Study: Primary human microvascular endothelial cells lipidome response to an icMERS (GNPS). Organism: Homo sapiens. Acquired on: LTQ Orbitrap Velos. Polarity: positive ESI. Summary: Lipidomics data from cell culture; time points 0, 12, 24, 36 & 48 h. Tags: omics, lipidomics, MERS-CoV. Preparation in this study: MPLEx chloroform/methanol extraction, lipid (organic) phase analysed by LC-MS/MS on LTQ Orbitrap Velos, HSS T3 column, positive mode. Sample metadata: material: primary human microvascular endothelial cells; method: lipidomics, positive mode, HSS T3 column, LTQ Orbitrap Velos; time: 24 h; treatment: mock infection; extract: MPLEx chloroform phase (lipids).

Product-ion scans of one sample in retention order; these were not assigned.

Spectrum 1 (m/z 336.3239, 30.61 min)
[319.3501 999]
[301.2967 359]
[226.2511 53]
[240.2249 51]
[198.1883 40]
[224.2379 37]
[280.3427 33]

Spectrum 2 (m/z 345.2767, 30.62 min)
[345.2776 999]
[201.1268 355]
[173.0955 43]
[219.1373 36]
[289.0978 34]
[243.1737 26]
[149.0593 20]
[177.0905 18]
[121.0279 16]
[187.1111 12]

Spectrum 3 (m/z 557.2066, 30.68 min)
[540.1911 999]
[539.3041 325]
[183.1823 111]
[339.9933 103]
[501.3282 99]
[500.3465 59]
[549.1479 54]
[521.4180 41]

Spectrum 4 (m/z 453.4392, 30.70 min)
[435.4319 999]
[436.5086 330]
[233.1695 131]
[397.3660 101]
[417.4595 69]
[425.4455 64]
[393.4253 62]
[191.1272 59]
[407.4998 52]
[406.4747 49]
[383.4405 42]
[395.4740 41]
[327.3082 40]
[379.3179 38]
[365.4064 37]
[411.4020 33]

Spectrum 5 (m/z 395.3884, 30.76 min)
[109.1007 999]
[123.1164 750]
[151.1476 661]
[111.1163 634]
[97.1006 580]
[137.1321 499]
[95.0849 403]
[125.1320 252]
[191.1789 250]
[149.1320 231]
[165.1632 228]
[127.1114 172]
[193.1944 124]
[395.3887 116]
[179.1790 116]
[233.2257 108]
[177.1633 91]
[135.1167 82]
[163.1476 78]
[121.1007 70]
[139.1478 68]
[205.1945 57]
[235.2414 56]
[339.2455 51]
[107.0850 50]
[207.2099 48]
[221.2266 44]
[167.1425 42]

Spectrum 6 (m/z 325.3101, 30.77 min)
[307.2975 999]
[109.1008 787]
[111.1164 728]
[97.1006 672]
[95.0849 613]
[123.1164 568]
[135.0798 472]
[137.1321 405]
[121.1006 395]
[149.1314 364]
[163.1470 302]
[289.2875 272]
[135.1166 261]
[125.1316 224]
[99.0797 210]
[151.1473 203]
[165.1641 188]
[191.1786 174]
[267.2669 167]
[139.1111 167]
[97.0638 164]
[107.0847 163]
[167.1420 159]
[153.1271 157]
[177.1632 150]
[205.1945 143]
[111.0794 142]
[307.2632 136]

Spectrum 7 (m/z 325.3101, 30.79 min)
[307.2921 999]
[241.1718 175]
[289.2813 166]
[227.1661 149]
[213.1467 129]
[269.1555 123]
[199.1707 116]
[255.2333 109]
[185.1155 86]
[157.1434 47]
[293.2859 43]
[171.1667 43]
[123.1330 41]
[111.1029 39]
[167.1693 38]
[143.1858 36]
[181.2151 35]
[139.1716 33]

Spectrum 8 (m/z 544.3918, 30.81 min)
[488.4039 999]
[526.4839 827]
[457.3409 477]
[527.3826 319]
[487.4237 191]
[481.2430 111]
[432.4080 101]
[509.4315 98]
[525.4463 75]
[439.4492 74]
[486.6999 72]
[499.4065 70]
[498.5785 60]
[431.4603 56]
[390.4112 53]
[253.3048 51]
[430.5168 48]
[227.1126 46]
[277.0053 45]
[238.0748 41]
[299.2214 40]
[500.5233 40]
[463.3886 39]
[535.8405 37]
[514.3618 34]
[489.7116 34]
[508.6625 34]
[428.4221 34]

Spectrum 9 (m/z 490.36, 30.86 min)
[378.1898 999]
[434.2519 696]
[377.1869 430]
[252.1666 288]
[234.1565 208]
[253.1696 178]
[233.1529 147]
[251.1631 115]
[433.2489 109]
[206.1619 83]
[322.1270 69]
[205.1571 65]
[309.2768 60]
[235.1580 57]
[321.1243 54]
[287.1645 52]
[109.1011 46]
[473.3556 42]
[219.1367 42]
[472.4092 42]
[346.2085 42]
[216.1445 41]
[347.2086 41]
[283.2620 39]
[207.1679 37]
[178.0939 36]
[393.7347 31]
[97.0653 30]

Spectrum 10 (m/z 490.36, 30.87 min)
[473.3930 999]
[434.3070 411]
[472.5291 165]
[433.4346 66]
[455.2809 33]

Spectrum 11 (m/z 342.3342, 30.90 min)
[324.3362 999]
[314.3636 486]
[286.2523 342]
[268.2563 203]
[325.3036 120]
[95.0963 104]
[285.2902 72]
[109.0391 63]
[123.1605 58]
[81.0849 55]
[282.3254 50]
[110.1409 46]
[138.1529 46]
[296.2862 42]
[298.2401 39]
[112.1277 36]
[111.1060 35]
[267.2937 34]

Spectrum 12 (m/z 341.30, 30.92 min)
[285.2576 999]
[267.2311 518]
[323.3593 301]
[95.0891 298]
[97.1335 288]
[109.1277 219]
[123.1069 195]
[111.1030 182]
[249.2819 142]
[83.1192 134]
[228.2397 126]
[155.1825 65]
[125.1265 59]
[313.3398 57]
[151.1648 54]
[170.2155 49]
[179.2226 46]
[193.2292 40]

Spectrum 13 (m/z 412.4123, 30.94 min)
[394.3680 999]
[395.2969 895]
[356.2523 430]
[301.1895 246]
[357.2711 213]
[355.4009 113]
[339.2821 87]
[367.2814 75]
[366.3563 70]
[385.4023 61]
[396.1067 59]
[384.3957 52]
[376.3758 50]
[245.1990 44]
[377.2586 44]
[370.2992 36]
[281.2407 36]
[310.2932 35]
[343.3600 33]
[267.2242 32]

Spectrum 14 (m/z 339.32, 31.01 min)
[321.3089 999]
[339.3188 549]
[303.3293 333]
[283.2565 193]
[109.1295 85]
[95.1045 78]
[111.1308 72]
[123.0748 69]
[137.1598 63]
[97.0690 63]
[265.3157 62]
[151.1597 55]
[225.2292 52]
[165.2059 47]
[149.1334 46]
[211.2201 43]
[255.2067 41]
[293.3183 35]
[207.1973 35]
[153.1408 33]
[121.0799 32]
[279.1756 31]
[155.1229 30]

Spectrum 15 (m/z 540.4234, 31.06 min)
[340.3195 999]
[540.4233 344]
[123.1163 185]
[283.2621 94]
[185.1530 47]
[366.3350 46]
[300.2883 42]

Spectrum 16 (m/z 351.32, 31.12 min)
[333.3401 999]
[315.3215 155]
[207.1639 154]
[305.3212 120]
[267.2256 95]
[225.1650 83]
[165.1769 78]
[253.2678 74]
[109.0988 72]
[295.2900 69]
[137.1426 68]
[281.2160 68]
[183.1876 67]
[221.1669 64]
[239.2090 64]
[211.1539 57]
[193.2001 57]
[95.0671 51]
[275.3217 51]
[179.1899 51]
[235.2860 50]
[155.0835 45]
[197.1242 43]
[189.1913 32]
[263.2108 32]
[97.1028 31]

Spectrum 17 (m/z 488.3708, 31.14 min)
[233.1528 999]
[251.1634 915]
[205.1581 477]
[209.1530 243]
[149.0956 177]
[191.1424 170]
[135.0799 166]
[345.2050 139]
[163.1475 136]
[215.1423 120]
[187.1477 116]
[195.1372 116]
[177.0904 100]
[165.1631 93]
[181.0855 92]
[149.1322 85]
[453.3342 79]
[163.0745 75]
[123.0799 62]
[139.0751 60]
[135.1164 56]
[109.1008 52]
[153.1270 50]
[121.1008 48]
[123.1162 47]
[153.0907 47]
[173.1322 47]
[195.1010 46]

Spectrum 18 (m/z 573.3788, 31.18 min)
[555.4719 999]
[287.3115 256]
[286.2966 174]
[461.4527 139]
[515.4987 135]
[556.5209 125]
[517.3554 84]
[554.5036 77]
[531.2921 45]
[288.2664 38]
[537.3918 38]
[501.5222 36]
[443.3549 36]
[403.4163 33]
[564.7537 31]

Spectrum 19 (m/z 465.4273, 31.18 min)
[109.1006 999]
[123.1163 813]
[447.4183 624]
[95.0849 544]
[151.1475 533]
[137.1320 417]
[97.1005 377]
[111.1162 360]
[163.1474 276]
[137.0956 264]
[121.1006 260]
[111.0799 260]
[139.1112 247]
[149.1318 234]
[191.1789 176]
[135.1165 174]
[177.1630 160]
[165.1632 158]
[127.1111 110]
[107.0850 109]
[125.1319 109]
[429.4091 100]
[140.1429 90]
[205.1946 90]
[179.1425 74]
[179.1784 73]
[193.1943 65]
[193.1577 63]

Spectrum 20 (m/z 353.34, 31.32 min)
[353.3379 999]
[109.1006 730]
[123.1163 439]
[95.0848 378]
[97.1006 348]
[149.1319 345]
[111.1162 327]
[151.1476 295]
[137.1318 214]
[125.0956 182]
[121.1006 166]
[191.1785 141]
[107.0850 139]
[135.1164 130]
[125.1320 106]
[165.1629 103]
[163.1479 91]
[127.1113 80]
[317.3194 79]
[177.1633 77]
[335.3330 76]
[139.1112 59]
[297.1804 58]
[277.2863 50]
[167.1421 49]
[193.1940 49]
[233.2258 46]
[113.0956 46]

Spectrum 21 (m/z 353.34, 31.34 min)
[335.3043 999]
[317.2853 450]
[336.4137 276]
[149.1859 188]
[123.1305 159]
[109.1001 144]
[297.2682 115]
[151.1299 110]
[125.1088 104]
[111.0796 103]
[165.2075 100]
[233.1648 88]
[95.1059 82]
[177.1611 81]
[139.1155 64]
[167.1391 59]
[207.1913 57]
[83.0966 56]
[269.2952 54]
[309.3741 52]
[179.2083 47]
[205.1816 39]
[163.1502 39]
[153.1886 39]
[295.1845 38]
[283.3272 35]
[127.1339 35]
[279.1998 31]

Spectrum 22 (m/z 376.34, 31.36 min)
[321.0958 999]
[359.3961 722]
[358.4128 702]
[320.3565 151]
[293.2838 150]
[341.3049 92]
[331.2418 83]
[302.2498 65]
[207.1949 65]
[265.1537 58]
[345.3109 54]
[294.2364 51]
[348.3799 50]
[123.0766 46]
[321.7706 46]
[292.3323 46]
[195.1309 44]
[250.2155 44]
[236.2406 43]
[334.3181 41]
[317.2234 38]

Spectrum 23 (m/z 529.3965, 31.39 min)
[417.2169 999]
[473.2792 996]
[267.1129 192]
[211.0513 106]
[361.1530 70]

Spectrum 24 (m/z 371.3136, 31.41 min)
[259.1756 999]
[129.0393 310]
[147.0533 290]
[241.1496 288]
[353.3271 117]
[111.0485 69]
[352.3996 34]

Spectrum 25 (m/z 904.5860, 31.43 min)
[887.7899 999]
[886.8000 271]
[874.7819 224]
[227.1618 169]
[287.0254 87]
[846.6519 77]
[256.2414 77]
[621.1565 71]
[645.5685 70]
[283.2856 67]
[719.5793 61]
[817.5357 56]
[886.0121 54]
[620.4504 48]
[799.7084 46]
[309.1555 45]
[869.6533 41]
[228.2274 38]
[676.5792 37]
[868.6408 36]
[644.8319 35]
[666.4985 33]
[769.4460 33]
[397.1859 31]

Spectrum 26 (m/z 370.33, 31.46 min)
[352.3351 999]
[334.3196 257]
[340.3721 137]
[328.3950 126]
[324.3129 99]
[353.2604 78]
[312.3712 67]
[310.2686 59]
[323.3715 40]
[95.1338 32]

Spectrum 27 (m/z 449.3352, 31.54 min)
[431.4352 999]
[391.4387 166]
[389.3857 134]
[413.4347 116]
[393.3026 81]
[123.1570 61]
[432.3810 60]
[392.4226 54]
[421.4085 47]
[307.3583 43]
[375.4453 42]
[403.3959 40]
[336.3995 39]
[137.1013 37]
[291.2858 35]
[193.2339 32]
[165.2089 30]
[361.4202 30]

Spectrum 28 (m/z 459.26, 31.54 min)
[403.2016 999]
[347.1390 262]
[459.2633 178]

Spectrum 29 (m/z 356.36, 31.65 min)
[338.3407 999]
[295.2988 239]
[296.3303 144]
[282.2778 112]
[310.3461 103]
[314.3397 96]
[310.3091 94]
[326.3402 80]
[270.3150 68]
[300.3248 56]
[328.3566 43]
[300.1657 42]
[296.2941 34]
[284.2948 32]
[109.1006 31]

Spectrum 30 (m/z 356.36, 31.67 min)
[338.3674 999]
[339.3574 161]
[310.3596 143]
[300.1620 121]
[296.3220 50]
[314.3040 44]
[324.3205 34]

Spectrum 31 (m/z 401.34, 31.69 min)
[383.3495 999]
[365.3668 445]
[384.3376 201]
[345.2408 149]
[355.3407 103]
[275.3154 65]
[271.2401 59]
[175.1056 55]
[366.4250 54]
[341.3866 52]
[253.2343 48]
[257.2345 47]
[247.2197 45]
[219.2369 42]
[289.2825 42]
[194.9649 39]
[233.1879 36]
[229.1882 36]
[149.1376 35]
[159.1758 35]
[239.2202 34]
[163.1774 34]
[301.3377 32]
[343.3742 32]
[135.0811 31]

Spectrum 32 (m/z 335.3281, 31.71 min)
[319.3420 999]
[301.3231 327]
[240.2184 53]
[198.1865 45]
[212.2291 40]
[266.2990 38]
[254.2700 35]
[252.1888 34]
[226.2512 32]

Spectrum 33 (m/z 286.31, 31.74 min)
[268.3069 999]
[269.2345 206]

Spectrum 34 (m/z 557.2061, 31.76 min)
[539.9818 999]
[501.3780 109]
[183.1353 83]
[339.9509 79]
[538.4918 76]
[500.3531 39]
[540.8865 37]

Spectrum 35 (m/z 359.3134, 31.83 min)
[342.3388 999]
[343.3241 128]
[305.2422 109]
[216.2336 95]
[324.3824 82]
[315.1385 66]
[304.1599 59]
[129.1548 53]
[300.3258 48]
[149.0931 46]
[233.1736 45]
[192.2094 42]
[215.1694 42]

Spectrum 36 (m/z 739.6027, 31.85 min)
[722.5048 999]
[721.4973 900]
[730.6495 608]
[681.6411 498]
[665.0977 405]
[679.6740 357]
[704.5737 354]
[525.4863 224]
[665.7248 200]
[255.2333 188]
[324.2681 182]
[651.6270 182]
[703.4564 177]
[515.0668 171]
[473.3016 170]
[581.4529 167]
[627.6083 164]
[628.3069 163]
[639.5160 160]
[363.2447 159]
[727.7910 154]
[641.7809 152]
[663.5369 149]
[723.5126 145]
[341.3391 140]
[387.1978 133]
[475.3970 133]
[331.2434 128]

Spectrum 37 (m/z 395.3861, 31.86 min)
[109.1006 999]
[151.1475 759]
[123.1163 755]
[111.1163 690]
[97.1005 587]
[137.1320 540]
[95.0849 415]
[191.1787 316]
[165.1631 286]
[125.1319 248]
[149.1319 238]
[127.1112 190]
[395.3850 189]
[193.1944 151]
[179.1790 150]
[233.2257 125]
[177.1632 120]
[163.1474 100]
[135.1163 89]
[121.1005 79]
[235.2407 75]
[205.1945 62]
[139.1477 60]
[167.1430 59]
[141.1268 48]
[377.3760 47]
[359.3650 45]
[207.2095 45]

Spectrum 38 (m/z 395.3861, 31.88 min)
[377.3870 999]
[151.1113 647]
[109.1171 491]
[359.3914 436]
[193.1720 420]
[123.1073 399]
[165.1837 385]
[137.1022 295]
[111.1033 248]
[125.1295 234]
[191.1705 232]
[95.1274 226]
[179.1572 224]
[233.2057 219]
[97.1033 195]
[351.3165 184]
[235.2450 170]
[139.1247 127]
[207.2396 119]
[275.2520 108]
[335.3864 105]
[317.3492 77]
[127.1246 76]
[267.2419 75]
[253.2600 74]
[333.3813 68]
[83.1054 65]
[153.1313 60]

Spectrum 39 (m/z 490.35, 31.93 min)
[378.1894 999]
[434.2513 591]
[377.1860 393]
[252.1669 254]
[234.1559 229]
[253.1690 197]
[251.1627 187]
[233.1523 152]
[206.1615 139]
[235.1593 120]
[205.1586 88]
[433.2489 72]
[207.1650 70]
[473.3569 53]
[322.1312 53]
[455.3526 51]
[346.2051 47]
[192.1458 47]
[305.1760 39]
[287.1653 39]
[111.1168 32]
[95.8913 32]
[299.1244 31]

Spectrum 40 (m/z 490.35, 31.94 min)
[473.3888 999]
[434.2747 324]
[472.6532 149]
[433.4026 72]
[455.3668 42]
[329.2050 31]

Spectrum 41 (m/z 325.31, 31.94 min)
[307.2980 999]
[95.0848 510]
[109.1006 485]
[97.1005 453]
[123.1163 301]
[135.1164 298]
[111.1163 254]
[121.1007 220]
[107.0849 210]
[135.0798 204]
[149.1320 200]
[97.0641 176]
[137.1318 143]
[93.0693 138]
[289.2883 133]
[111.0797 114]
[125.0956 103]
[293.2935 101]
[282.3143 100]
[163.1475 98]
[99.0798 96]
[139.1110 82]
[151.1480 74]
[125.1320 72]
[153.1268 62]
[101.0589 50]
[113.0956 45]
[165.1623 42]

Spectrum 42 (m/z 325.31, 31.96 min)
[307.2955 999]
[289.2899 272]
[269.2727 82]
[213.1639 67]
[255.2933 67]
[135.1535 62]
[241.2480 61]
[227.2632 58]
[308.3766 57]
[267.2399 56]
[293.2427 54]
[283.2539 50]
[280.2673 45]
[199.2425 44]
[97.0515 43]
[137.1600 43]
[111.1057 40]
[185.1885 39]
[181.1914 38]
[205.1865 36]
[290.2240 35]
[167.2004 33]
[177.2265 33]
[165.1930 32]

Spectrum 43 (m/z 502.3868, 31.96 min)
[233.1527 999]
[251.1634 860]
[265.1788 727]
[247.1685 680]
[205.1581 664]
[219.1736 287]
[135.0799 272]
[149.0959 246]
[209.1520 211]
[177.0905 205]
[149.1319 173]
[467.3499 161]
[191.1421 155]
[181.0848 154]
[163.0747 153]
[163.1480 150]
[223.1684 140]
[348.3614 133]
[123.0796 121]
[187.1475 120]
[221.1503 118]
[191.1061 114]
[153.0905 110]
[163.1109 107]
[135.1167 106]
[109.1006 99]
[229.1568 95]
[215.1425 94]

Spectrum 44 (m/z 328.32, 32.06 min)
[298.3299 999]
[310.2757 372]
[311.2242 157]
[253.1466 57]
[280.2837 47]
[269.2307 37]
[212.1739 36]
[300.3228 32]

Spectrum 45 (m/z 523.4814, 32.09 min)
[505.4658 999]
[506.5146 347]
[487.5286 176]
[465.5008 147]
[477.5179 116]
[463.3784 109]
[435.3245 82]
[449.4742 67]
[467.2975 48]
[193.2167 38]
[478.4609 35]
[411.3494 34]
[459.5419 32]
[393.3217 30]

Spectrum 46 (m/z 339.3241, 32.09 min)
[95.0848 999]
[109.1006 875]
[97.1005 656]
[256.2622 527]
[123.1163 443]
[121.1006 370]
[135.1165 361]
[111.1162 307]
[149.1317 236]
[137.1317 218]
[257.2658 197]
[107.0849 178]
[93.0692 165]
[163.1472 146]
[113.0952 135]
[151.1472 120]
[283.1679 118]
[303.3023 116]
[321.3127 103]
[241.2713 102]
[177.1637 85]
[127.1109 78]
[99.0796 72]
[139.1107 69]
[153.1271 66]
[125.1320 65]
[265.2513 61]
[240.2662 59]

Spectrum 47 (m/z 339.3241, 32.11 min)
[321.3242 999]
[303.3001 288]
[283.3333 133]
[95.1243 88]
[97.0811 69]
[322.3344 64]
[123.1389 64]
[225.2651 57]
[135.1587 49]
[81.0505 48]
[111.1254 41]
[227.1684 40]
[255.2677 39]
[269.2945 37]
[219.2427 37]
[83.1006 32]

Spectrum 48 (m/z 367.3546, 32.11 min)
[123.1162 999]
[109.1006 898]
[97.1005 730]
[95.0849 706]
[349.2152 646]
[137.1319 623]
[111.1162 621]
[151.1472 447]
[349.3467 443]
[322.3091 416]
[163.1472 372]
[165.1635 329]
[311.1629 316]
[149.1319 315]
[121.1005 296]
[125.1320 249]
[135.1158 238]
[339.2320 222]
[191.1786 218]
[177.1639 207]
[99.0794 205]
[293.1514 184]
[205.1934 178]
[107.0851 168]
[139.1111 143]
[237.0918 141]
[111.0797 139]
[169.1584 136]

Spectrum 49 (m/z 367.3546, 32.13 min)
[349.3481 999]
[331.3524 134]
[311.2510 85]
[123.0770 75]
[350.3648 71]
[151.1629 48]
[137.1002 48]
[111.0992 46]
[309.2935 41]
[283.2448 41]
[339.2842 38]
[125.1366 38]
[293.2359 36]
[109.1171 35]
[163.1571 34]
[255.1936 34]
[307.2962 32]
[207.1754 31]

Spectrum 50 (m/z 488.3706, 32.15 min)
[233.1526 999]
[251.1631 952]
[205.1579 555]
[209.1527 295]
[345.2047 226]
[191.1425 178]
[135.0799 150]
[215.1423 137]
[149.0954 136]
[163.1475 135]
[165.1632 130]
[195.1372 130]
[177.0903 112]
[149.1318 93]
[187.1475 92]
[181.0851 85]
[109.1007 76]
[453.3349 73]
[123.1163 69]
[139.0749 67]
[163.1112 64]
[135.1163 61]
[163.0745 60]
[167.0696 56]
[121.1006 55]
[219.0643 54]
[153.0903 54]
[173.1318 47]

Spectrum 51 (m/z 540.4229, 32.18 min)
[340.3196 999]
[283.2622 246]
[123.1164 232]
[102.0907 74]
[366.3351 58]
[540.4234 56]
